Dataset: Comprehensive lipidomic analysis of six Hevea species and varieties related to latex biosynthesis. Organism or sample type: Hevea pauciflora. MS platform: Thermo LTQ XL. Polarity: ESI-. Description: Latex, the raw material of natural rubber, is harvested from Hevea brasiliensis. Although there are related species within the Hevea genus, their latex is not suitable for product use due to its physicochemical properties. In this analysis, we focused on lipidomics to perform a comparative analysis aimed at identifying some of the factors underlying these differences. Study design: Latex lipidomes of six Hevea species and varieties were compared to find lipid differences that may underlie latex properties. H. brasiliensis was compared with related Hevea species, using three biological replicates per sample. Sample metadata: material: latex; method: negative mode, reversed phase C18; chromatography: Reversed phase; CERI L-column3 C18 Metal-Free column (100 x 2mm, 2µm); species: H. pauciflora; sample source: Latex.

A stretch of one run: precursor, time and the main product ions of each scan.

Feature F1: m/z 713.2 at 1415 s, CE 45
<Mz>115.8 123.2 127.6 141.2 157.8 177.9 181.9 183.6 247.9 249.5 260.9 296.2 306.1 356.6 363.7 529.8 542.8 562.3 669.2 713.2</Mz>
<intensity>25 36 21 23 21 25 21 29 22 23 20 31 23 21 26 23 22 22 39 100</intensity>

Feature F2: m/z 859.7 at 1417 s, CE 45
<Mz>103.5 112.6 119.5 123.0 139.3 149.1 186.5 200.1 225.0 275.1 356.2 387.0 435.3 447.6 597.2 651.7 770.8 859.7</Mz>
<intensity>22 30 23 23 24 25 24 25 27 26 28 28 29 32 29 25 26 100</intensity>

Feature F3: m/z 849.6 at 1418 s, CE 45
<Mz>107.1 115.9 168.9 176.8 198.1 212.0 241.6 264.7 271.7 341.6 498.3 673.7 821.5 849.6</Mz>
<intensity>66 62 82 76 68 63 70 74 75 65 77 66 93 100</intensity>

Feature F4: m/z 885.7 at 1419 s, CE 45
<Mz>120.5 122.6 133.9 144.5 144.5 177.4 193.4 200.8 203.8 289.4 359.6 399.7 434.2 456.5 460.7 541.4 780.9 885.7</Mz>
<intensity>35 38 34 30 31 36 38 43 32 41 38 30 32 41 37 38 38 100</intensity>

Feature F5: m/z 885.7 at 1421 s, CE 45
<Mz>100.8 101.9 109.1 123.3 131.4 155.0 158.8 174.6 195.2 210.9 212.1 237.5 260.3 269.2 357.4 395.3 401.0 818.2 885.7</Mz>
<intensity>31 27 31 29 30 27 33 30 35 31 33 27 29 28 26 27 32 33 100</intensity>

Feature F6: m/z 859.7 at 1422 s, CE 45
<Mz>102.6 118.3 137.2 171.5 179.9 200.8 234.8 247.5 250.6 341.0 356.5 387.6 501.1 568.3 652.1 708.4 859.7</Mz>
<intensity>53 49 52 56 53 55 55 56 58 53 49 51 53 63 52 57 100</intensity>

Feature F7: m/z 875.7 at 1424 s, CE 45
<Mz>106.0 126.9 141.6 145.9 187.5 196.5 218.6 297.9 304.8 313.8 321.9 382.1 695.2 839.1 875.6</Mz>
<intensity>66 56 51 55 49 46 58 43 52 52 49 52 44 51 100</intensity>

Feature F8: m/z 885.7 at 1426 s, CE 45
<Mz>100.5 110.0 169.0 191.1 198.0 213.0 315.1 333.0 352.5 477.4 580.1 732.2 873.5 885.7</Mz>
<intensity>19 19 24 20 27 19 22 19 23 21 19 19 23 100</intensity>

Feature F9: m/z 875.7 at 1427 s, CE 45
<Mz>102.5 110.9 122.3 202.5 253.6 266.5 312.7 354.8 376.4 414.9 417.3 588.8 595.3 674.4 761.7 875.7</Mz>
<intensity>42 44 45 51 51 49 47 52 47 58 52 47 49 56 50 100</intensity>

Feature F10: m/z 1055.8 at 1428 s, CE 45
<Mz>105.7 119.7 122.0 138.2 143.5 154.0 210.4 247.7 257.4 260.1 279.2 311.2 340.2 481.7 535.3 668.6 801.2 1055.8</Mz>
<intensity>14 16 18 20 19 15 18 19 17 18 50 14 17 16 16 16 19 100</intensity>

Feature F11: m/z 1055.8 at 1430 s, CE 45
<Mz>141.1 144.0 162.3 217.6 236.5 258.5 279.2 315.2 431.7 461.4 688.6 704.6 757.8 804.7 862.0 936.6 1055.8</Mz>
<intensity>13 16 14 14 14 14 43 14 17 14 14 16 14 17 17 16 100</intensity>

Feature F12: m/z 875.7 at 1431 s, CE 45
<Mz>101.8 105.7 114.6 119.0 121.8 134.4 134.8 135.6 140.3 152.9 156.2 164.3 201.0 231.3 234.0 306.1 369.7 374.9 425.4 490.7 638.4 770.0</Mz>
<intensity>71 82 85 81 97 71 79 80 98 77 92 79 83 88 95 85 83 76 81 100 88 97</intensity>

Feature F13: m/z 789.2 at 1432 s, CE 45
<Mz>108.5 141.1 167.4 183.6 200.8 208.4 294.1 389.9 501.0 503.3 507.9 599.0 620.7 707.6 789.2</Mz>
<intensity>15 11 11 14 12 12 14 12 12 14 14 13 14 14 100</intensity>

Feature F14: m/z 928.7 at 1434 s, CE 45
<Mz>106.5 146.6 146.8 150.7 170.3 174.5 190.7 193.6 260.9 283.3 297.3 367.6 377.1 425.8 513.6 525.4 882.7</Mz>
<intensity>24 26 26 23 26 27 23 23 23 100 47 23 23 25 22 22 81</intensity>

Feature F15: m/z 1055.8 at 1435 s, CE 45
<Mz>109.6 112.8 113.9 121.7 138.4 246.2 252.3 265.3 316.5 355.1 442.6 501.8 752.8 801.3 1055.8</Mz>
<intensity>32 33 30 32 37 32 37 33 33 40 33 32 34 34 100</intensity>

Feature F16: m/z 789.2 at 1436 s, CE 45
<Mz>101.3 104.0 129.8 144.5 145.1 148.4 201.5 290.4 295.7 378.0 394.4 562.1 573.2 670.7 683.8 710.4 715.4 758.5 789.2</Mz>
<intensity>13 14 10 12 11 11 11 12 10 11 13 12 13 13 13 11 13 13 100</intensity>

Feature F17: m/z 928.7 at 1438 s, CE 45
<Mz>109.4 109.6 115.0 122.4 178.2 179.7 187.9 202.6 216.3 283.3 297.3 380.0 397.3 411.6 439.9 441.1 745.4 832.4 882.7 928.7</Mz>
<intensity>8 8 9 8 9 11 8 10 10 29 21 9 9 9 9 9 8 8 100 37</intensity>

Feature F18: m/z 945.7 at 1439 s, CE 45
<Mz>100.7 105.8 122.3 127.0 127.5 181.9 255.1 271.1 296.7 301.7 325.9 416.6 419.5 487.6 520.0 551.0 634.5</Mz>
<intensity>93 100 77 81 74 71 82 91 76 96 100 88 97 93 84 86 79</intensity>

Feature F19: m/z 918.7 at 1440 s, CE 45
<Mz>109.5 115.8 122.7 124.0 142.8 165.1 180.0 184.9 198.9 214.0 354.7 355.4 483.2 529.0 737.7 833.8 871.1 918.7</Mz>
<intensity>27 27 29 30 30 26 26 26 29 27 29 29 30 33 33 30 29 100</intensity>

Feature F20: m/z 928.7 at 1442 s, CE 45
<Mz>100.0 104.8 109.9 115.9 135.2 135.4 142.6 150.6 158.1 164.3 240.9 281.1 283.3 297.3 321.9 526.1 557.8 593.7 654.9 852.0 882.7 928.7</Mz>
<intensity>12 11 11 10 11 10 10 11 10 12 11 10 42 23 12 10 10 13 10 12 100 33</intensity>

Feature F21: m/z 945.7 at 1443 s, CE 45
<Mz>101.4 113.3 115.0 159.2 176.9 184.9 222.7 242.7 246.8 263.8 307.9 324.0 359.5 398.2 425.4 432.0 491.8 849.8</Mz>
<intensity>71 91 95 78 100 84 68 75 76 71 82 79 86 84 71 82 78 97</intensity>

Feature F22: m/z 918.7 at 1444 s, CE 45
<Mz>105.4 158.5 182.1 212.5 213.1 242.1 249.0 250.0 271.4 465.7 861.3 918.7</Mz>
<intensity>60 47 51 63 61 49 47 58 56 68 56 100</intensity>

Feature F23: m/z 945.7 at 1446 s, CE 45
<Mz>118.0 123.0 131.4 143.1 146.0 154.3 160.9 176.7 188.7 202.9 291.1 314.9 405.6 407.0 480.3 501.9 640.2 739.2 896.2</Mz>
<intensity>83 100 87 88 77 83 80 86 73 87 84 83 84 84 82 90 78 90 88</intensity>

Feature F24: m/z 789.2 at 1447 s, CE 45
<Mz>109.5 119.2 125.8 129.5 130.9 132.2 183.7 197.5 245.2 267.6 308.1 320.7 376.2 438.4 579.3 734.1 789.2</Mz>
<intensity>12 11 10 11 9 12 11 13 9 9 10 10 13 10 12 11 100</intensity>

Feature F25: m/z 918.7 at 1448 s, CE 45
<Mz>120.3 122.1 122.8 150.2 167.5 182.2 186.2 219.8 240.7 265.7 278.1 355.0 418.4 507.3 573.9 756.6</Mz>
<intensity>74 82 93 81 100 89 87 75 93 76 84 85 85 93 81 95</intensity>

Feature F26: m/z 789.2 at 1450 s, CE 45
<Mz>101.5 104.1 109.3 109.3 111.5 125.4 144.1 146.4 159.5 168.1 169.8 178.7 383.0 789.2</Mz>
<intensity>12 17 12 14 13 12 16 12 13 13 13 15 13 100</intensity>

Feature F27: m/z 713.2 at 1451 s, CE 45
<Mz>107.4 112.5 121.7 125.1 133.5 150.2 165.6 170.1 187.8 211.6 211.7 219.4 331.2 348.5 370.1 669.2 670.2 713.2</Mz>
<intensity>19 19 22 19 21 18 20 17 21 22 21 24 20 18 22 31 28 100</intensity>

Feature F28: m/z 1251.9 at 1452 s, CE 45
<Mz>107.6 124.3 135.5 159.7 167.6 183.9 242.8 302.1 324.9 431.3 446.4 590.2 641.6 848.6 868.2 1014.3 1129.3</Mz>
<intensity>57 53 55 56 50 60 51 56 49 54 46 50 49 52 54 52 100</intensity>

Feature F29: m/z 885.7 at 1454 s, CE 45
<Mz>106.9 152.3 152.6 153.1 153.7 159.5 163.9 175.5 188.0 200.2 212.2 245.1 281.1 298.0 331.4 565.6 885.7</Mz>
<intensity>51 50 48 56 47 47 49 47 51 56 47 67 58 46 55 48 100</intensity>

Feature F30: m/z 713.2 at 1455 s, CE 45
<Mz>110.0 115.7 124.5 126.6 126.8 139.6 140.6 147.9 171.3 175.7 181.2 295.1 373.3 384.2 389.8 397.0 427.4 471.1 521.5 598.7 669.2 713.2</Mz>
<intensity>24 24 24 25 27 28 23 23 28 26 28 27 26 31 27 24 27 27 27 25 56 100</intensity>

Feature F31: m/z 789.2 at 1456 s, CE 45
<Mz>100.5 112.3 114.9 116.8 117.4 132.2 134.5 152.0 170.9 217.3 225.1 253.0 269.2 285.7 386.5 417.8 426.1 585.9 608.0 620.3 752.9 789.2</Mz>
<intensity>12 12 14 11 14 12 12 12 13 13 11 12 13 12 12 13 11 11 13 11 13 100</intensity>

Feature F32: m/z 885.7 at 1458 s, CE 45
<Mz>120.9 127.0 139.7 161.6 182.0 197.9 218.7 221.7 266.2 409.3 469.6 544.8 712.9 756.1 861.1 868.0 876.1 885.7</Mz>
<intensity>51 47 55 47 50 48 56 45 53 57 55 50 54 53 52 47 58 100</intensity>

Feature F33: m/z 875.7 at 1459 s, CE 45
<Mz>108.7 119.0 124.9 134.6 169.4 194.0 198.7 202.0 242.0 332.7 420.0 423.0 516.3 582.5 703.0 875.6</Mz>
<intensity>84 96 85 98 100 80 85 73 82 88 81 81 82 83 81 96</intensity>

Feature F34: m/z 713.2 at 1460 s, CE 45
<Mz>104.4 110.4 120.2 127.1 154.4 158.1 214.4 226.9 228.0 313.1 448.3 486.0 536.5 669.2 713.2</Mz>
<intensity>17 16 14 18 17 18 16 16 15 17 17 16 18 37 100</intensity>

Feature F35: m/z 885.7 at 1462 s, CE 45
<Mz>113.9 133.0 139.5 164.5 187.0 193.9 194.1 206.7 211.2 253.7 289.5 342.1 418.8 437.9 569.8 597.6</Mz>
<intensity>99 81 79 91 92 88 93 93 96 76 92 88 100 97 85 92</intensity>

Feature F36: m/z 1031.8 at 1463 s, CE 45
<Mz>115.0 121.3 139.3 194.8 253.7 262.5 269.0 312.6 336.5 494.7 621.9 1031.8</Mz>
<intensity>36 31 34 35 46 31 31 32 35 37 37 100</intensity>

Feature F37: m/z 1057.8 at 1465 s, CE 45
<Mz>100.6 100.7 119.1 137.3 152.7 281.2 313.8 373.3 375.7 471.6 485.6 586.8 946.1 1057.8</Mz>
<intensity>22 22 24 21 23 35 23 27 23 25 30 24 26 100</intensity>

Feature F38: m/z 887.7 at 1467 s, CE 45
<Mz>103.5 104.2 115.9 138.6 138.9 151.8 167.3 175.4 183.2 196.5 242.4 246.0 332.0 350.8 887.7</Mz>
<intensity>59 54 63 50 51 76 54 56 51 53 64 55 54 58 100</intensity>

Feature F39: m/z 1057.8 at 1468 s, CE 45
<Mz>100.1 111.0 137.4 171.6 171.7 178.3 210.9 239.3 268.8 276.0 279.2 281.2 296.1 312.9 328.8 341.1 531.4 564.8 574.5 709.9 717.8 1057.8</Mz>
<intensity>21 23 23 21 21 23 22 21 24 21 52 28 22 25 22 21 24 25 23 23 24 100</intensity>

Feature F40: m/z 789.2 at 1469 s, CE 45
<Mz>101.7 111.3 118.7 132.4 141.2 142.7 155.0 196.2 252.2 284.0 307.7 340.7 497.7 726.8 749.2 768.0 789.2</Mz>
<intensity>12 15 12 12 13 12 15 12 11 10 13 14 14 14 13 12 100</intensity>

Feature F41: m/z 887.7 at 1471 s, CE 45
<Mz>100.6 101.1 115.1 122.9 130.8 135.2 167.6 181.3 182.8 213.0 213.8 247.7 287.9 305.6 412.4 440.0 589.4 643.7 652.8 887.7</Mz>
<intensity>12 11 9 9 9 11 12 11 10 10 11 10 11 10 13 11 12 10 12 100</intensity>

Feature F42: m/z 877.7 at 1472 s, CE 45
<Mz>117.9 119.4 122.1 129.2 146.6 174.2 189.5 247.9 269.0 317.0 330.2 392.1 408.1 415.8 463.1 505.0 532.5 568.2 572.2 675.2 816.3 877.7</Mz>
<intensity>17 16 18 16 15 16 15 17 21 18 18 16 19 16 15 15 19 15 17 17 15 100</intensity>

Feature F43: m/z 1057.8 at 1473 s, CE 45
<Mz>121.0 125.2 125.5 166.1 174.2 206.4 210.7 231.2 259.2 263.6 279.7 318.7 338.1 420.5 442.9 577.3 837.3 880.7 1057.8</Mz>
<intensity>15 14 13 12 13 14 12 11 12 12 12 13 15 15 14 12 12 11 100</intensity>

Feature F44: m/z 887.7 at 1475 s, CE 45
<Mz>109.2 116.2 122.6 142.7 156.3 156.5 157.4 178.1 202.2 224.2 238.3 267.5 309.0 334.8 338.1 366.1 416.2 426.3 544.2 815.6 887.7</Mz>
<intensity>9 7 8 8 8 8 8 8 9 8 8 8 8 9 7 8 8 8 9 7 100</intensity>

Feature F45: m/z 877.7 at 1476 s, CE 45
<Mz>117.1 132.4 138.0 138.7 142.1 142.5 145.6 151.5 176.1 699.3 733.9 877.7</Mz>
<intensity>18 17 21 18 19 19 17 18 19 16 21 100</intensity>

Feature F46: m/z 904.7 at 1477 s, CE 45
<Mz>110.0 112.9 123.8 124.8 146.2 172.1 181.3 186.4 190.8 265.9 284.7 372.8 380.2 418.6 475.4 651.7 743.2 743.5</Mz>
<intensity>90 74 93 71 79 82 85 73 72 90 86 78 86 82 100 77 77 80</intensity>

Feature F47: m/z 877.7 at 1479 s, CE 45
<Mz>100.8 104.5 132.5 135.5 135.8 140.2 163.8 165.0 174.0 185.2 188.2 202.1 288.8 306.5 364.8 518.6 617.9 808.5 877.7</Mz>
<intensity>32 34 33 40 30 31 50 35 34 32 38 39 38 32 31 32 36 29 100</intensity>

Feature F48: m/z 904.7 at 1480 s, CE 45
<Mz>151.4 170.2 173.1 173.6 202.6 279.4 335.3 371.6 415.1 518.9 606.5 792.9</Mz>
<intensity>77 87 71 79 94 81 90 90 100 83 95 83</intensity>

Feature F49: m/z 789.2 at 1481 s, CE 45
<Mz>101.7 106.9 116.5 128.9 138.6 153.1 164.3 210.1 239.6 266.3 266.8 306.5 318.5 360.0 473.2 479.2 518.6 557.8 570.8 576.9 616.6 789.2</Mz>
<intensity>11 11 10 10 11 11 10 10 13 12 11 11 11 10 11 12 11 10 12 11 10 100</intensity>

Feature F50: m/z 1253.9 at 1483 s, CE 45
<Mz>106.8 111.9 114.1 192.6 340.8 409.0 439.8 600.6 653.2 1129.4</Mz>
<intensity>77 69 64 74 78 80 72 75 76 100</intensity>

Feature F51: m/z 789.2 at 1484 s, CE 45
<Mz>101.8 114.0 120.7 157.9 169.1 177.8 180.6 207.7 219.5 222.9 229.3 234.9 399.1 429.5 454.1 505.0 721.3 789.2</Mz>
<intensity>13 12 11 12 12 13 12 13 11 12 15 13 11 14 15 11 13 100</intensity>

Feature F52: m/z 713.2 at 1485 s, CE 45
<Mz>106.6 107.1 107.9 121.0 151.0 156.9 159.4 211.5 212.4 301.7 309.8 487.5 531.1 565.2 669.2 713.2</Mz>
<intensity>14 19 16 16 19 16 18 18 18 22 20 18 17 19 30 100</intensity>

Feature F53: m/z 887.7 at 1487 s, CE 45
<Mz>100.5 106.2 106.5 111.6 120.3 123.9 147.7 155.2 168.3 173.8 225.5 241.4 267.9 281.7 290.2 326.0 368.0 401.5 415.0 448.3 463.6</Mz>
<intensity>74 87 96 77 89 85 89 100 82 76 91 83 83 94 74 79 81 96 76 97 91</intensity>

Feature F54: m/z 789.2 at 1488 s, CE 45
<Mz>107.3 112.2 113.9 123.1 136.7 138.7 165.8 200.9 213.0 226.1 226.9 276.5 290.9 346.5 534.7 628.9 662.6 729.8 789.2</Mz>
<intensity>10 9 12 10 11 9 10 9 10 9 10 11 9 11 10 9 9 10 100</intensity>

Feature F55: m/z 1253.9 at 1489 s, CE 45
<Mz>116.0 120.7 123.1 133.5 152.6 180.4 235.3 240.5 241.7 253.3 340.4 367.6 394.2 494.8 578.1 806.8 880.4 1009.5 1129.3</Mz>
<intensity>71 62 57 71 66 62 65 61 65 71 64 66 84 78 65 59 62 62 100</intensity>

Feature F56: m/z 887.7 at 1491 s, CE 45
<Mz>106.7 118.0 120.8 132.6 137.1 183.4 183.8 258.9 267.1 336.5 368.1 388.4 512.3 649.8 650.8</Mz>
<intensity>75 92 82 73 79 78 80 76 73 100 77 72 95 68 88</intensity>

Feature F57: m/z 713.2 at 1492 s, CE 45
<Mz>103.5 110.9 147.5 318.5 345.2 451.2 510.4 544.8 669.2 713.2</Mz>
<intensity>25 28 20 19 20 25 28 27 66 100</intensity>

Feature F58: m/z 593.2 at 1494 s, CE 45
<Mz>102.1 107.6 115.1 120.6 128.5 132.1 158.0 158.0 194.5 222.6 233.6 258.3 303.9 341.4 355.8 389.5 445.0 493.7 501.4 523.2 523.2 593.2</Mz>
<intensity>20 19 21 25 20 24 21 22 25 21 27 23 23 25 26 22 27 27 21 23 22 100</intensity>

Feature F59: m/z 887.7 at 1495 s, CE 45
<Mz>104.2 119.2 120.6 137.0 159.3 202.5 206.9 285.8 312.4 318.4 353.1 362.5 443.3 454.8 455.7 523.9 582.6 626.7 880.5</Mz>
<intensity>79 68 75 75 68 79 77 80 79 66 79 80 77 88 74 100 88 72 82</intensity>

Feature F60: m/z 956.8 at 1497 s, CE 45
<Mz>114.1 137.0 162.1 195.5 197.1 206.0 236.9 241.2 313.0 346.6 401.7 415.9 493.6 504.7 852.4 865.2</Mz>
<intensity>96 80 84 97 96 79 87 95 90 95 91 89 74 82 100 88</intensity>

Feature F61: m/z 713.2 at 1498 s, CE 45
<Mz>148.9 149.8 158.9 178.4 181.0 199.3 267.0 283.1 383.9 391.2 463.2 573.4 643.1 713.2</Mz>
<intensity>20 25 20 19 21 24 24 20 21 23 22 22 26 100</intensity>

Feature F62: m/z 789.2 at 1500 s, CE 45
<Mz>115.6 132.8 138.9 140.5 149.6 150.0 169.1 192.7 225.8 252.5 263.6 333.3 368.9 383.3 602.1 789.2</Mz>
<intensity>15 13 13 15 13 13 13 16 13 13 12 15 15 18 16 100</intensity>

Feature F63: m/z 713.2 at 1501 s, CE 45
<Mz>104.2 104.7 106.0 111.3 119.1 129.8 214.4 342.3 388.7 409.5 669.2 690.5 713.2</Mz>
<intensity>17 17 18 18 19 16 18 20 17 18 40 18 100</intensity>
